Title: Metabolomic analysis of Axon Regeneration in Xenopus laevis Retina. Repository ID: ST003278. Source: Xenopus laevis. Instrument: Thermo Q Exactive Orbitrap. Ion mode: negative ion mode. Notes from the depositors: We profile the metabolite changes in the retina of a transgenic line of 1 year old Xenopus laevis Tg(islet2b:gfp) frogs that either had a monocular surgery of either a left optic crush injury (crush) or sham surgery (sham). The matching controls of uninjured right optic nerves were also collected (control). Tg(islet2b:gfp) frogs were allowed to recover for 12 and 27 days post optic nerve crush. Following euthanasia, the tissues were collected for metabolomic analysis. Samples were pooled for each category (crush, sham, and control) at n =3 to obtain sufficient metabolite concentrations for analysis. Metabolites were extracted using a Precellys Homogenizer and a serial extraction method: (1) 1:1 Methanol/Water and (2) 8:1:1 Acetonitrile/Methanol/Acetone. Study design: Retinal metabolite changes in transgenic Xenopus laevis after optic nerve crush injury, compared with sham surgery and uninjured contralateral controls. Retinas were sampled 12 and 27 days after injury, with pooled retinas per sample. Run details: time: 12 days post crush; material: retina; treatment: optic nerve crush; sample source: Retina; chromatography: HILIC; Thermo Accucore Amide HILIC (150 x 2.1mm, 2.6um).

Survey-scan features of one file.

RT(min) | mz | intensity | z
0.12 | 190.928 | 2.9e5 | 1
0.12 | 162.838 | 1.7e5 | -
0.12 | 138.859 | 1.7e5 | -
0.12 | 227.794 | 1.4e5 | -
0.12 | 107.993 | 1.2e5 | -
0.12 | 93.007 | 9.5e4 | -
0.12 | 180.899 | 9.2e4 | -
0.12 | 180.972 | 8.6e4 | -
0.12 | 170.870 | 5.8e4 | -
0.12 | 128.959 | 5.2e4 | -
0.12 | 129.975 | 5.0e4 | -
0.12 | 189.931 | 4.2e4 | -
0.12 | 172.867 | 3.8e4 | -
0.12 | 146.938 | 3.5e4 | -
0.12 | 230.766 | 3.3e4 | -
0.12 | 98.906 | 3.2e4 | -
0.12 | 248.960 | 3.2e4 | -
0.12 | 125.898 | 3.2e4 | -
0.12 | 232.764 | 3.0e4 | -
0.12 | 336.859 | 2.5e4 | -
0.12 | 152.925 | 2.4e4 | -
0.12 | 118.013 | 2.2e4 | -
0.12 | 100.904 | 1.8e4 | -
0.12 | 258.916 | 1.7e4 | -
0.12 | 138.004 | 1.6e4 | -
0.12 | 170.943 | 1.3e4 | -
0.13 | 136.861 | 3.4e5 | -
0.13 | 123.901 | 1.4e5 | -
0.13 | 142.896 | 1.0e5 | -
0.13 | 125.899 | 6.5e4 | -
0.13 | 144.894 | 5.0e4 | -
0.13 | 235.926 | 4.2e4 | -
0.13 | 144.893 | 3.5e4 | -
0.13 | 234.761 | 3.0e4 | -
0.13 | 139.896 | 1.8e4 | -
0.13 | 188.932 | 1.8e4 | -
0.13 | 316.948 | 1.7e4 | -
0.13 | 306.967 | 1.6e4 | -
0.13 | 196.946 | 1.6e4 | -
0.13 | 236.759 | 1.4e4 | -
0.13 | 146.965 | 1.4e4 | -
0.13 | 180.812 | 1.3e4 | -
0.13 | 100.903 | 1.2e4 | -
0.13 | 87.719 | 1.1e4 | -
0.13 | 267.748 | 1.1e4 | -
0.18 | 80.974 | 2.5e5 | -
0.18 | 178.880 | 2.5e5 | 1
0.18 | 159.869 | 2.2e5 | -
0.18 | 164.835 | 2.1e5 | -
0.18 | 138.859 | 2.1e5 | -
0.18 | 162.981 | 1.6e5 | -
0.18 | 187.860 | 1.1e5 | -
0.18 | 307.961 | 9.0e4 | 1
0.18 | 164.004 | 8.8e4 | -
0.18 | 189.857 | 6.9e4 | -
0.18 | 191.000 | 6.2e4 | -
0.18 | 105.959 | 5.1e4 | -
0.18 | 138.005 | 4.5e4 | -
0.18 | 135.970 | 4.4e4 | -
0.18 | 178.815 | 4.3e4 | -
0.18 | 336.078 | 3.7e4 | -
0.18 | 201.122 | 3.5e4 | -
0.18 | 121.912 | 3.0e4 | -
0.18 | 196.811 | 2.9e4 | -
0.18 | 328.128 | 2.8e4 | -
0.18 | 165.902 | 2.8e4 | -
0.18 | 176.817 | 2.8e4 | -
0.18 | 132.869 | 2.6e4 | -
0.18 | 186.001 | 2.0e4 | -
0.18 | 146.891 | 2.0e4 | -
0.18 | 156.877 | 1.9e4 | -
0.18 | 314.113 | 1.8e4 | -
0.18 | 231.931 | 1.8e4 | -
0.18 | 432.096 | 1.7e4 | -
0.18 | 108.934 | 1.7e4 | -
0.18 | 121.003 | 1.7e4 | -
0.18 | 146.907 | 1.6e4 | -
0.18 | 352.073 | 1.4e4 | -
0.18 | 123.910 | 1.3e4 | -
0.18 | 209.833 | 1.3e4 | -
0.18 | 436.072 | 1.1e4 | -
0.18 | 226.801 | 1.1e4 | -
0.18 | 166.004 | 1.1e4 | -
0.18 | 387.231 | 1.0e4 | -
0.20 | 157.870 | 2.9e5 | -
0.20 | 391.189 | 2.4e5 | 1
0.20 | 173.084 | 1.9e5 | -
0.20 | 172.083 | 1.3e5 | -
0.20 | 345.183 | 1.2e5 | 1
0.20 | 305.963 | 1.2e5 | -
0.20 | 172.084 | 9.8e4 | -
0.20 | 174.094 | 9.0e4 | -
0.20 | 381.160 | 8.9e4 | 1
0.20 | 260.140 | 8.0e4 | 1
0.20 | 232.109 | 7.5e4 | 1
0.20 | 156.056 | 5.9e4 | -
0.20 | 158.846 | 5.2e4 | -
0.20 | 205.839 | 5.1e4 | -
0.20 | 187.106 | 3.7e4 | -
0.20 | 172.081 | 3.4e4 | -
0.20 | 182.896 | 3.4e4 | -
0.20 | 219.090 | 3.0e4 | -
0.20 | 300.097 | 2.8e4 | -
0.20 | 433.236 | 2.7e4 | -
0.20 | 166.832 | 2.6e4 | -
0.20 | 172.094 | 1.9e4 | -
0.20 | 256.049 | 1.9e4 | -
0.20 | 119.946 | 1.7e4 | -
0.20 | 172.109 | 1.7e4 | -
0.20 | 439.684 | 1.7e4 | -
0.20 | 179.902 | 1.5e4 | -
0.20 | 191.854 | 1.5e4 | -
0.20 | 287.078 | 1.3e4 | -
0.20 | 200.913 | 1.3e4 | -
0.20 | 174.864 | 1.3e4 | -
0.20 | 103.014 | 1.2e4 | -
0.20 | 180.923 | 1.2e4 | -
0.20 | 405.205 | 1.2e4 | -
0.20 | 277.131 | 1.2e4 | -
0.20 | 248.887 | 1.2e4 | -
0.20 | 423.207 | 1.1e4 | -
0.20 | 126.880 | 1.1e4 | -
0.20 | 87.717 | 1.1e4 | -
0.22 | 158.990 | 2.7e5 | -
0.22 | 144.991 | 7.5e4 | -
0.24 | 167.900 | 1.3e4 | -
0.25 | 162.838 | 4.3e5 | -
0.25 | 200.119 | 3.5e5 | -
0.25 | 159.868 | 1.8e5 | -
0.25 | 138.859 | 1.1e5 | -
0.25 | 257.819 | 1.0e5 | -
0.25 | 255.822 | 9.4e4 | -
0.25 | 231.071 | 8.1e4 | -
0.25 | 246.125 | 7.3e4 | 1
0.25 | 142.896 | 5.5e4 | -
0.25 | 102.956 | 5.3e4 | -
0.25 | 207.836 | 5.2e4 | -
0.25 | 105.959 | 4.7e4 | -
0.25 | 128.958 | 4.1e4 | -
0.25 | 172.082 | 3.6e4 | -
0.25 | 259.816 | 3.1e4 | -
0.25 | 264.135 | 3.0e4 | -
0.25 | 82.953 | 3.0e4 | -
0.25 | 441.681 | 2.7e4 | -
0.25 | 92.927 | 2.4e4 | -
0.25 | 287.151 | 2.2e4 | -
0.25 | 156.996 | 2.1e4 | -
0.25 | 104.953 | 2.0e4 | -
0.25 | 89.023 | 1.9e4 | -
0.25 | 88.003 | 1.7e4 | -
0.25 | 158.978 | 1.6e4 | -
0.25 | 220.100 | 1.4e4 | -
0.25 | 172.098 | 1.4e4 | -
0.25 | 129.055 | 1.3e4 | -
0.25 | 218.099 | 1.3e4 | -
0.25 | 222.811 | 1.2e4 | -
0.25 | 75.007 | 1.1e4 | -
0.25 | 137.023 | 1.1e4 | -
0.25 | 437.687 | 1.0e4 | -
0.25 | 87.007 | 9.8e3 | -
0.25 | 202.802 | 9.8e3 | -
0.27 | 68.994 | 6.4e4 | -
0.27 | 178.976 | 5.2e4 | -
0.29 | 218.817 | 3.7e4 | -
0.29 | 197.802 | 1.4e4 | -
0.29 | 221.800 | 1.3e4 | -
0.32 | 132.867 | 2.4e5 | -
0.32 | 159.867 | 2.1e4 | -
0.36 | 159.869 | 1.5e5 | -
0.36 | 172.091 | 1.2e5 | -
0.36 | 345.183 | 1.1e5 | -
0.36 | 174.094 | 1.0e5 | -
0.36 | 257.819 | 7.5e4 | -
0.36 | 231.071 | 7.5e4 | -
0.36 | 156.056 | 7.3e4 | -
0.36 | 191.000 | 6.6e4 | -
0.36 | 144.991 | 6.5e4 | 1
0.36 | 187.106 | 5.2e4 | -
0.36 | 135.970 | 4.8e4 | -
0.36 | 138.005 | 4.7e4 | -
0.36 | 172.093 | 3.6e4 | -
0.36 | 128.958 | 2.9e4 | -
0.36 | 116.927 | 2.9e4 | -
0.36 | 180.972 | 2.8e4 | -
0.36 | 126.935 | 2.7e4 | -
0.36 | 158.978 | 2.5e4 | -
0.36 | 307.961 | 2.3e4 | -
0.36 | 287.152 | 2.2e4 | -
0.36 | 172.077 | 2.2e4 | -
0.36 | 174.088 | 2.1e4 | -
0.36 | 129.975 | 2.1e4 | -
0.36 | 172.096 | 2.0e4 | -
0.36 | 172.147 | 1.8e4 | -
0.36 | 138.019 | 1.8e4 | -
0.36 | 161.841 | 1.6e4 | -
0.36 | 160.843 | 1.4e4 | -
0.36 | 171.831 | 1.4e4 | -
0.36 | 137.023 | 1.4e4 | -
0.36 | 197.812 | 1.2e4 | -
0.38 | 80.974 | 3.8e5 | -
